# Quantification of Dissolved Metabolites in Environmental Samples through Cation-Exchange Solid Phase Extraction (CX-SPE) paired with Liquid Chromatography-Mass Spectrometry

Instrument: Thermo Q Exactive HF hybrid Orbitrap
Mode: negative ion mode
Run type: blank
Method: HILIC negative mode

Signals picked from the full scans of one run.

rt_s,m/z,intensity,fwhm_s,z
366,257.081,4.4e4,6,-
367,99.019,2.0e5,19,-
367,150.030,5.0e4,11,-
367,66.017,4.2e4,9,-
368,61.001,2.5e5,6,-
368,227.105,5.7e4,24,-
368,219.008,5.5e4,14,-
368,129.030,4.2e4,68,-
369,90.009,2.3e5,25,-
369,211.074,7.8e4,10,-
369,164.046,7.0e4,56,-
369,227.138,6.8e4,21,-
369,243.100,5.9e4,24,-
369,230.105,5.7e4,19,-
369,153.030,4.5e4,41,-
370,210.059,2.1e5,28,-
370,239.106,6.9e4,26,-
370,221.155,6.0e4,38,-
371,172.991,1.1e5,13,-
371,225.077,4.1e4,41,-
373,66.009,2.7e5,4,-
373,138.066,2.6e5,4,-
373,108.019,1.9e5,4,-
373,101.060,1.7e5,100,-
373,134.071,1.7e5,7,-
373,67.029,1.5e5,5,-
373,161.046,1.1e5,18,-
373,84.019,1.1e5,6,-
373,188.057,8.3e4,9,-
373,112.039,7.4e4,16,-
373,61.036,7.0e4,24,-
373,223.018,6.3e4,11,-
373,137.046,6.3e4,30,-
373,201.089,5.9e4,10,-
373,178.073,4.1e4,24,-
374,160.051,1.3e5,19,-
374,165.078,8.8e4,19,-
374,254.013,7.8e4,20,-
374,152.046,6.8e4,20,-
374,95.060,6.5e4,23,-
374,112.051,6.4e4,13,-
374,147.030,6.3e4,21,-
374,176.057,6.1e4,24,-
374,139.050,5.8e4,20,-
374,116.034,5.5e4,22,-
374,229.084,5.4e4,11,-
374,149.083,5.0e4,4,-
374,218.105,4.8e4,23,-
374,175.098,4.2e4,16,-
375,212.130,6.3e4,7,-
376,170.101,5.9e4,103,-
376,215.010,4.9e4,76,-
376,125.899,4.8e4,63,-
377,116.934,1.6e5,100,-
377,112.998,7.1e4,7,-
378,214.080,2.6e5,217,-
378,212.017,7.7e4,59,-
378,100.960,6.3e4,27,-
379,155.009,8.8e4,11,-
379,198.954,4.8e4,7,-
381,61.002,1.7e5,4,-
381,61.027,6.8e4,15,-
381,111.008,4.0e4,114,-
382,193.050,9.8e4,21,-
383,114.935,3.0e5,23,-
383,140.985,1.8e5,13,-
383,101.060,1.6e5,48,-
383,95.013,6.3e4,12,-
383,386.183,4.5e4,17,-
384,150.067,3.6e5,6,-
384,122.035,3.4e5,5,-
384,95.024,3.2e5,5,-
384,66.009,3.0e5,6,-
384,138.066,2.9e5,6,-
384,65.997,2.8e5,6,-
384,177.078,2.8e5,5,-
384,144.056,2.5e5,5,-
384,108.056,2.4e5,5,-
384,162.067,2.3e5,5,-
384,90.009,2.3e5,5,-
384,96.056,2.3e5,6,-
384,198.078,2.2e5,7,-
384,134.071,2.1e5,5,-
384,173.083,2.0e5,6,-
384,108.019,2.0e5,5,-
384,121.040,1.7e5,5,-
384,202.073,1.5e5,5,-
384,69.008,1.5e5,8,-
384,190.073,1.4e5,7,-
384,111.019,1.3e5,8,-
384,160.051,1.3e5,5,-
384,125.035,1.2e5,7,-
384,210.078,1.2e5,5,-
384,191.094,1.0e5,12,-
384,120.019,9.6e4,5,-
384,104.024,9.4e4,10,-
384,239.106,9.4e4,9,-
384,156.056,9.1e4,7,-
384,152.046,9.1e4,6,-
384,79.029,8.6e4,8,-
